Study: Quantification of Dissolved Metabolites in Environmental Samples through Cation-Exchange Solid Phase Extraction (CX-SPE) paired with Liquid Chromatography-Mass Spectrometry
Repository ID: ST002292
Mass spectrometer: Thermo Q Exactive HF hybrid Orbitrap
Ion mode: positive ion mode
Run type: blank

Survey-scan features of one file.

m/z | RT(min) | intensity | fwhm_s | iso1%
170.129 | 8.93 | 1.5e4 | 5 | -
208.170 | 8.93 | 1.4e4 | 5 | -
122.060 | 8.95 | 2.3e4 | 69 | -
198.185 | 8.95 | 1.8e4 | 7 | -
717.127 | 8.95 | 1.8e4 | 15 | -
179.118 | 8.95 | 1.5e4 | 12 | -
232.137 | 8.95 | 1.5e4 | 7 | -
243.134 | 8.96 | 1.4e4 | 19 | -
609.666 | 8.98 | 2.0e4 | 18 | -
382.201 | 8.98 | 1.8e4 | 6 | -
104.107 | 8.98 | 1.7e4 | 14 | -
227.086 | 8.99 | 1.1e5 | 9 | -
126.077 | 8.99 | 2.3e4 | 7 | -
438.179 | 8.99 | 2.0e4 | 21 | -
118.117 | 8.99 | 2.0e4 | 8 | -
503.625 | 8.99 | 1.9e4 | 7 | -
149.060 | 8.99 | 1.9e4 | 8 | -
638.646 | 8.99 | 1.8e4 | 6 | -
134.097 | 8.99 | 1.5e4 | 16 | -
561.082 | 9.01 | 5.5e4 | 9 | -
351.991 | 9.01 | 4.2e4 | 10 | -
474.646 | 9.01 | 3.3e4 | 21 | -
426.559 | 9.01 | 2.3e4 | 12 | -
195.113 | 9.01 | 1.9e4 | 36 | -
227.175 | 9.01 | 1.9e4 | 37 | -
140.034 | 9.01 | 1.9e4 | 8 | -
170.093 | 9.01 | 1.7e4 | 15 | -
244.118 | 9.01 | 1.6e4 | 21 | -
105.045 | 9.03 | 9.5e4 | 10 | -
349.994 | 9.03 | 6.5e4 | 10 | -
563.080 | 9.03 | 4.8e4 | 12 | -
368.601 | 9.03 | 4.5e4 | 18 | -
466.990 | 9.03 | 3.1e4 | 21 | -
621.037 | 9.03 | 2.9e4 | 7 | -
354.051 | 9.03 | 2.7e4 | 33 | -
619.040 | 9.03 | 2.0e4 | 7 | -
174.087 | 9.03 | 1.9e4 | 15 | -
120.081 | 9.03 | 1.6e4 | 22 | -
398.125 | 9.03 | 1.6e4 | 29 | -
245.149 | 9.03 | 1.5e4 | 11 | -
152.071 | 9.03 | 1.5e4 | 19 | -
151.033 | 9.03 | 1.4e4 | 6 | -
67.030 | 9.04 | 2.0e4 | 6 | -
298.176 | 9.04 | 1.7e4 | 30 | -
163.086 | 9.04 | 1.5e4 | 17 | -
155.087 | 9.06 | 9.2e4 | 13 | -
315.158 | 9.06 | 4.1e4 | 78 | -
82.945 | 9.06 | 3.8e4 | 13 | -
397.580 | 9.06 | 3.6e4 | 15 | -
275.277 | 9.06 | 2.7e4 | 91 | -
113.046 | 9.06 | 2.2e4 | 32 | -
562.082 | 9.06 | 1.9e4 | 6 | -
153.102 | 9.06 | 1.9e4 | 15 | -
506.123 | 9.06 | 1.6e4 | 8 | -
331.201 | 9.06 | 1.5e4 | 11 | -
398.578 | 9.07 | 3.7e4 | 13 | -
427.557 | 9.07 | 2.8e4 | 8 | -
163.075 | 9.07 | 2.5e4 | 236 | -
533.102 | 9.07 | 2.5e4 | 12 | -
407.953 | 9.07 | 2.1e4 | 8 | -
304.176 | 9.07 | 1.9e4 | 19 | -
175.098 | 9.07 | 1.8e4 | 33 | -
308.010 | 9.07 | 1.6e4 | 8 | -
173.071 | 9.07 | 1.6e4 | 16 | -
174.112 | 9.07 | 1.4e4 | 9 | -
89.060 | 9.07 | 1.4e4 | 12 | -
474.145 | 9.09 | 7.0e4 | 98 | -
464.993 | 9.09 | 4.1e4 | 53 | -
166.053 | 9.09 | 2.5e4 | 23 | -
281.150 | 9.09 | 2.4e4 | 47 | -
134.071 | 9.09 | 2.0e4 | 7 | -
98.060 | 9.09 | 1.9e4 | 44 | -
215.088 | 9.09 | 1.7e4 | 8 | -
166.086 | 9.09 | 1.6e4 | 7 | -
284.160 | 9.09 | 1.6e4 | 22 | -
154.094 | 9.09 | 1.6e4 | 8 | -
212.324 | 9.09 | 1.5e4 | 5 | -
139.097 | 9.09 | 1.4e4 | 17 | -
101.108 | 9.10 | 1.9e4 | 8 | -
68.462 | 9.10 | 1.5e4 | 11 | -
185.129 | 9.10 | 1.4e4 | 18 | -
180.109 | 9.10 | 1.4e4 | 9 | -
105.074 | 9.12 | 6.4e4 | 178 | -
106.053 | 9.12 | 5.7e4 | 20 | -
98.985 | 9.12 | 2.1e4 | 40 | -
97.065 | 9.12 | 2.0e4 | 30 | -
608.667 | 9.12 | 1.9e4 | 12 | -
580.190 | 9.12 | 1.6e4 | 6 | -
352.259 | 9.12 | 1.6e4 | 28 | -
164.107 | 9.13 | 1.8e4 | 10 | -
262.238 | 9.13 | 1.5e4 | 8 | -
237.076 | 9.15 | 2.6e4 | 151 | -
448.164 | 9.15 | 2.5e4 | 38 | -
152.071 | 9.15 | 2.1e4 | 23 | -
289.176 | 9.15 | 2.1e4 | 37 | -
714.211 | 9.15 | 2.0e4 | 22 | -
396.169 | 9.15 | 1.8e4 | 23 | -
247.166 | 9.15 | 1.7e4 | 9 | -
88.022 | 9.15 | 1.6e4 | 12 | -
161.096 | 9.15 | 1.5e4 | 15 | -
77.039 | 9.15 | 1.4e4 | 8 | -
76.076 | 9.17 | 1.9e4 | 38 | -
463.136 | 9.17 | 1.5e4 | 22 | -
229.072 | 9.17 | 1.5e4 | 25 | -
135.044 | 9.18 | 2.3e4 | 90 | -
184.108 | 9.18 | 1.8e4 | 27 | -
579.129 | 9.18 | 1.6e4 | 6 | -
401.207 | 9.18 | 1.6e4 | 22 | -
372.961 | 9.18 | 1.3e4 | 21 | -
100.051 | 9.20 | 2.4e4 | 21 | -
150.112 | 9.20 | 2.1e4 | 36 | -
117.103 | 9.20 | 1.9e4 | 52 | -
133.063 | 9.21 | 3.0e4 | 18 | -
126.077 | 9.21 | 2.9e4 | 25 | -
115.050 | 9.21 | 2.3e4 | 46 | -
92.071 | 9.21 | 2.1e4 | 82 | -
217.089 | 9.23 | 2.0e4 | 59 | -
462.143 | 9.23 | 1.8e4 | 35 | -
224.128 | 9.24 | 3.3e4 | 16 | -
189.074 | 9.24 | 1.6e4 | 9 | -
496.220 | 9.24 | 1.6e4 | 8 | -
141.102 | 9.24 | 1.5e4 | 8 | -
406.203 | 9.26 | 3.6e4 | 201 | -
352.047 | 9.26 | 3.6e4 | 74 | -
399.347 | 9.26 | 2.5e4 | 53 | -
222.113 | 9.26 | 2.1e4 | 47 | -
272.152 | 9.26 | 1.8e4 | 9 | -
316.188 | 9.26 | 1.6e4 | 18 | -
94.053 | 9.26 | 1.4e4 | 8 | -
561.209 | 9.26 | 1.4e4 | 19 | -
448.193 | 9.28 | 2.3e4 | 47 | -
154.086 | 9.28 | 1.8e4 | 28 | -
379.591 | 9.28 | 1.8e4 | 10 | -
149.060 | 9.28 | 1.7e4 | 8 | -
115.123 | 9.28 | 1.5e4 | 19 | -
168.946 | 9.28 | 1.4e4 | 8 | -
680.480 | 9.28 | 1.3e4 | 9 | -
195.113 | 9.29 | 1.7e4 | 12 | -
256.264 | 9.31 | 1.3e4 | 15 | -
105.045 | 9.32 | 9.2e4 | 37 | -
159.030 | 9.32 | 2.0e4 | 44 | -
252.049 | 9.34 | 7.3e4 | 192 | -
351.991 | 9.34 | 2.6e4 | 25 | -
123.081 | 9.34 | 2.4e4 | 106 | -
427.154 | 9.34 | 1.8e4 | 8 | -
158.096 | 9.34 | 1.4e4 | 11 | -
137.071 | 9.35 | 1.8e4 | 17 | -
82.049 | 9.35 | 1.4e4 | 8 | -
139.098 | 9.35 | 1.4e4 | 10 | -
540.230 | 9.37 | 2.1e4 | 62 | -
475.645 | 9.37 | 1.7e4 | 16 | -
164.093 | 9.37 | 1.6e4 | 17 | -
272.152 | 9.37 | 1.6e4 | 7 | -
208.170 | 9.37 | 1.4e4 | 6 | -
117.102 | 9.39 | 1.9e4 | 15 | -
140.071 | 9.40 | 1.3e4 | 9 | -
186.221 | 9.42 | 2.0e4 | 26 | -
176.139 | 9.42 | 1.9e4 | 64 | -
108.081 | 9.42 | 1.5e4 | 8 | -
133.063 | 9.43 | 3.0e4 | 9 | -
109.101 | 9.43 | 2.0e4 | 36 | -
563.079 | 9.43 | 2.0e4 | 19 | -
243.149 | 9.43 | 1.9e4 | 24 | -
156.991 | 9.43 | 1.6e4 | 20 | -
228.007 | 9.43 | 1.3e4 | 10 | -
85.051 | 9.45 | 1.3e4 | 5 | -
150.091 | 9.45 | 1.3e4 | 6 | -
88.022 | 9.46 | 1.6e4 | 20 | -
103.956 | 9.46 | 1.5e4 | 32 | -
180.109 | 9.46 | 1.3e4 | 8 | -
416.215 | 9.48 | 2.0e4 | 14 | -
61.042 | 9.48 | 1.5e4 | 7 | -
515.988 | 9.48 | 1.5e4 | 13 | -
456.156 | 9.49 | 2.4e4 | 24 | -
554.733 | 9.49 | 2.1e4 | 19 | -
401.248 | 9.49 | 2.0e4 | 12 | -
421.173 | 9.49 | 1.9e4 | 23 | -
220.133 | 9.49 | 1.7e4 | 15 | -
561.209 | 9.49 | 1.7e4 | 13 | -
389.600 | 9.49 | 1.3e4 | 8 | -
590.063 | 9.51 | 1.9e4 | 15 | -
134.118 | 9.51 | 1.6e4 | 23 | -
82.053 | 9.51 | 1.5e4 | 7 | -
532.721 | 9.53 | 2.9e4 | 41 | -
229.072 | 9.53 | 1.3e4 | 14 | -
198.149 | 9.54 | 2.2e4 | 21 | -
89.108 | 9.54 | 1.7e4 | 8 | -
551.211 | 9.54 | 1.6e4 | 7 | -
96.058 | 9.54 | 1.5e4 | 31 | -
185.165 | 9.56 | 2.1e4 | 23 | -
122.060 | 9.56 | 2.0e4 | 13 | -
379.591 | 9.56 | 2.0e4 | 12 | -
149.060 | 9.56 | 1.9e4 | 8 | -
136.076 | 9.56 | 1.8e4 | 26 | -
289.176 | 9.56 | 1.4e4 | 12 | -
467.147 | 9.57 | 6.0e4 | 109 | 22
340.123 | 9.57 | 5.5e4 | 40 | -
106.053 | 9.57 | 5.3e4 | 32 | -
358.162 | 9.57 | 2.0e4 | 39 | -
486.019 | 9.57 | 2.0e4 | 17 | -
412.993 | 9.57 | 1.8e4 | 8 | -
316.015 | 9.57 | 1.6e4 | 8 | -
429.198 | 9.59 | 2.4e4 | 35 | -
369.599 | 9.59 | 2.1e4 | 9 | -
350.612 | 9.59 | 2.0e4 | 18 | -
164.107 | 9.59 | 1.8e4 | 23 | -
362.023 | 9.59 | 1.8e4 | 16 | -
427.155 | 9.59 | 1.7e4 | 5 | -
233.915 | 9.59 | 1.5e4 | 12 | -
143.040 | 9.59 | 1.4e4 | 8 | -
475.705 | 9.60 | 2.3e4 | 9 | -
164.136 | 9.60 | 1.8e4 | 18 | -
215.088 | 9.60 | 1.7e4 | 23 | -
89.060 | 9.60 | 1.7e4 | 20 | -
161.096 | 9.60 | 1.7e4 | 14 | -
272.152 | 9.60 | 1.6e4 | 10 | -
397.398 | 9.60 | 1.6e4 | 13 | -
98.097 | 9.60 | 1.6e4 | 19 | -
136.022 | 9.62 | 6.5e4 | 71 | -
353.207 | 9.62 | 2.6e4 | 9 | -
180.044 | 9.62 | 1.9e4 | 34 | -
407.050 | 9.62 | 1.9e4 | 16 | -
615.261 | 9.62 | 1.6e4 | 6 | -
284.160 | 9.62 | 1.4e4 | 6 | -
152.071 | 9.62 | 1.4e4 | 7 | -
132.056 | 9.62 | 1.2e4 | 16 | -
299.119 | 9.64 | 3.0e4 | 11 | -
369.101 | 9.64 | 2.5e4 | 14 | -
120.081 | 9.65 | 1.8e4 | 8 | -
195.113 | 9.65 | 1.7e4 | 17 | -
421.049 | 9.65 | 1.4e4 | 8 | -
456.156 | 9.67 | 2.9e4 | 5 | -
113.060 | 9.67 | 2.7e4 | 110 | -
209.154 | 9.67 | 2.5e4 | 30 | -
506.039 | 9.67 | 1.7e4 | 8 | -
115.050 | 9.68 | 3.2e4 | 19 | -
250.178 | 9.68 | 2.2e4 | 11 | -
127.073 | 9.70 | 9.7e4 | 137 | -
169.097 | 9.71 | 1.1e5 | 5 | -
139.123 | 9.71 | 1.1e5 | 5 | -
100.040 | 9.71 | 1.0e5 | 7 | -
228.124 | 9.71 | 1.0e5 | 4 | -
121.076 | 9.71 | 1.0e5 | 5 | -
155.082 | 9.71 | 1.0e5 | 5 | -
252.144 | 9.71 | 9.8e4 | 82 | -
160.108 | 9.71 | 9.8e4 | 7 | -
246.135 | 9.71 | 9.6e4 | 4 | -
230.140 | 9.71 | 9.6e4 | 7 | -
174.087 | 9.71 | 9.3e4 | 4 | -
273.146 | 9.71 | 9.1e4 | 4 | -
244.119 | 9.71 | 9.1e4 | 4 | -
107.061 | 9.71 | 9.0e4 | 8 | -
120.056 | 9.71 | 8.9e4 | 7 | -
194.129 | 9.71 | 7.9e4 | 5 | -
239.150 | 9.71 | 7.7e4 | 4 | -
215.103 | 9.71 | 7.5e4 | 5 | -
130.061 | 9.71 | 7.4e4 | 7 | -
245.150 | 9.71 | 6.7e4 | 7 | -
68.050 | 9.71 | 6.3e4 | 9 | -
217.108 | 9.71 | 5.8e4 | 4 | -
279.158 | 9.71 | 5.5e4 | 6 | -
146.118 | 9.71 | 4.9e4 | 88 | -
226.108 | 9.71 | 4.8e4 | 11 | -
157.134 | 9.71 | 4.4e4 | 8 | -
133.063 | 9.73 | 3.1e4 | 6 | -
175.108 | 9.74 | 2.5e4 | 78 | -
112.062 | 9.78 | 4.8e4 | 17 | -
133.062 | 9.78 | 2.3e4 | 19 | -
167.118 | 9.78 | 1.7e4 | 9 | -
397.974 | 9.84 | 2.4e4 | 121 | -
217.107 | 9.85 | 1.6e4 | 5 | -
521.217 | 9.87 | 3.8e4 | 26 | -
385.197 | 9.87 | 2.3e4 | 24 | -
315.301 | 9.87 | 1.9e4 | 6 | -
170.027 | 9.87 | 1.8e4 | 6 | -
407.050 | 9.87 | 1.7e4 | 8 | -
131.126 | 9.89 | 2.5e4 | 84 | -
300.885 | 9.89 | 1.8e4 | 8 | -
123.067 | 9.90 | 8.8e4 | 6 | -
152.093 | 9.90 | 3.0e4 | 4 | -
222.135 | 9.90 | 2.9e4 | 4 | -
169.145 | 9.90 | 2.8e4 | 7 | -
124.051 | 9.90 | 2.4e4 | 6 | -
211.119 | 9.90 | 2.4e4 | 4 | -
245.114 | 9.90 | 2.4e4 | 9 | -
153.066 | 9.90 | 2.0e4 | 8 | -
127.106 | 9.90 | 1.9e4 | 7 | -
109.101 | 9.90 | 1.7e4 | 8 | -
251.223 | 9.90 | 1.6e4 | 42 | -
170.096 | 9.90 | 1.4e4 | 9 | -
96.081 | 9.92 | 3.0e4 | 40 | -
234.135 | 9.92 | 2.9e4 | 4 | -
173.082 | 9.92 | 2.1e4 | 5 | -
134.118 | 9.92 | 1.7e4 | 17 | -
425.179 | 9.93 | 2.0e4 | 17 | -
561.209 | 9.93 | 2.0e4 | 11 | -
212.899 | 9.93 | 1.9e4 | 10 | -
103.956 | 9.93 | 1.7e4 | 23 | -
539.227 | 9.95 | 7.1e4 | 118 | -
187.144 | 9.95 | 4.2e4 | 31 | -
275.991 | 9.95 | 3.5e4 | 9 | -
487.079 | 9.95 | 2.9e4 | 8 | -
492.324 | 9.95 | 2.1e4 | 132 | -
302.305 | 9.95 | 2.0e4 | 25 | -
275.277 | 9.95 | 1.9e4 | 41 | -
105.045 | 9.96 | 8.5e4 | 8 | -
126.077 | 9.96 | 3.1e4 | 26 | -
159.031 | 9.96 | 1.5e4 | 20 | -
156.102 | 9.96 | 1.5e4 | 6 | -
61.042 | 9.98 | 1.6e4 | 7 | -
162.113 | 9.99 | 6.1e4 | 14 | -
142.123 | 9.99 | 1.9e4 | 143 | -
98.985 | 9.99 | 1.5e4 | 4 | -
470.206 | 9.99 | 1.5e4 | 7 | -
155.082 | 10.01 | 1.8e4 | 9 | -
186.221 | 10.01 | 1.6e4 | 27 | -
122.060 | 10.03 | 2.1e4 | 32 | -
505.222 | 10.03 | 1.8e4 | 13 | -
128.071 | 10.03 | 1.5e4 | 9 | -
210.112 | 10.04 | 1.5e4 | 13 | -
174.011 | 10.06 | 6.4e4 | 12 | -
106.053 | 10.06 | 5.3e4 | 8 | -
152.029 | 10.06 | 5.2e4 | 13 | -
129.041 | 10.06 | 3.3e4 | 13 | -
133.064 | 10.06 | 2.7e4 | 16 | -
261.121 | 10.06 | 2.4e4 | 20 | -
596.187 | 10.06 | 1.5e4 | 10 | -
385.099 | 10.07 | 4.1e4 | 11 | -
469.705 | 10.07 | 3.5e4 | 12 | -
128.057 | 10.07 | 2.0e4 | 7 | -
428.276 | 10.07 | 2.0e4 | 55 | -
506.040 | 10.07 | 1.8e4 | 25 | -
244.118 | 10.07 | 1.5e4 | 6 | -
138.055 | 10.07 | 1.5e4 | 9 | -
415.132 | 10.07 | 1.5e4 | 7 | -
384.222 | 10.09 | 2.9e4 | 33 | -
397.398 | 10.09 | 2.2e4 | 10 | -
84.081 | 10.09 | 1.8e4 | 13 | -
245.150 | 10.09 | 1.8e4 | 9 | -
156.991 | 10.09 | 1.8e4 | 5 | -
448.164 | 10.09 | 1.7e4 | 6 | -
132.043 | 10.10 | 3.4e4 | 11 | -
277.199 | 10.10 | 2.7e4 | 149 | -
88.022 | 10.10 | 1.7e4 | 44 | -
587.249 | 10.10 | 1.5e4 | 18 | -
229.072 | 10.10 | 1.3e4 | 12 | -
429.198 | 10.12 | 2.7e4 | 43 | -
340.619 | 10.12 | 1.9e4 | 16 | -
150.112 | 10.12 | 1.9e4 | 45 | -
148.112 | 10.12 | 1.8e4 | 31 | -
226.211 | 10.12 | 1.8e4 | 9 | -
158.096 | 10.12 | 1.6e4 | 11 | -
164.136 | 10.12 | 1.5e4 | 23 | -
574.204 | 10.12 | 1.4e4 | 6 | -
369.101 | 10.14 | 2.4e4 | 32 | -
99.075 | 10.14 | 1.5e4 | 8 | -
108.045 | 10.14 | 1.4e4 | 9 | -
198.185 | 10.14 | 1.4e4 | 7 | -
96.058 | 10.14 | 1.4e4 | 10 | -
432.238 | 10.15 | 2.4e4 | 78 | -
211.296 | 10.15 | 1.9e4 | 9 | -
353.042 | 10.17 | 3.2e4 | 9 | -
532.721 | 10.17 | 2.5e4 | 13 | -
475.705 | 10.17 | 2.4e4 | 50 | -
97.065 | 10.17 | 1.9e4 | 121 | -
149.060 | 10.17 | 1.9e4 | 66 | -
178.986 | 10.17 | 1.6e4 | 9 | -
335.158 | 10.18 | 2.1e4 | 73 | -
161.096 | 10.18 | 1.4e4 | 24 | -
229.199 | 10.20 | 1.6e4 | 22 | -
318.300 | 10.20 | 1.6e4 | 16 | -
212.899 | 10.20 | 1.5e4 | 5 | -
140.143 | 10.20 | 1.4e4 | 11 | -
105.045 | 10.21 | 8.3e4 | 10 | -
351.991 | 10.21 | 2.0e4 | 70 | -
434.039 | 10.21 | 1.8e4 | 30 | -
293.039 | 10.21 | 1.5e4 | 11 | -
180.109 | 10.21 | 1.4e4 | 10 | -
245.150 | 10.21 | 1.3e4 | 6 | -
236.149 | 10.23 | 3.2e4 | 17 | -
209.154 | 10.23 | 2.1e4 | 74 | -
164.107 | 10.23 | 1.6e4 | 26 | -
113.046 | 10.23 | 1.6e4 | 14 | -
136.022 | 10.25 | 5.6e4 | 44 | -
349.994 | 10.25 | 3.2e4 | 51 | -
336.326 | 10.25 | 2.4e4 | 94 | -
536.165 | 10.25 | 1.8e4 | 4 | -
135.044 | 10.25 | 1.8e4 | 66 | -
181.170 | 10.25 | 1.7e4 | 9 | -
233.112 | 10.25 | 1.6e4 | 9 | -
379.592 | 10.25 | 1.4e4 | 6 | -
576.193 | 10.26 | 2.1e4 | 33 | -
273.147 | 10.26 | 2.0e4 | 6 | -
561.209 | 10.26 | 1.9e4 | 11 | -
67.030 | 10.26 | 1.6e4 | 22 | -
210.112 | 10.26 | 1.5e4 | 9 | -
233.915 | 10.26 | 1.5e4 | 8 | -
372.961 | 10.26 | 1.4e4 | 7 | -
93.034 | 10.28 | 2.0e4 | 187 | -
157.134 | 10.28 | 1.7e4 | 46 | -
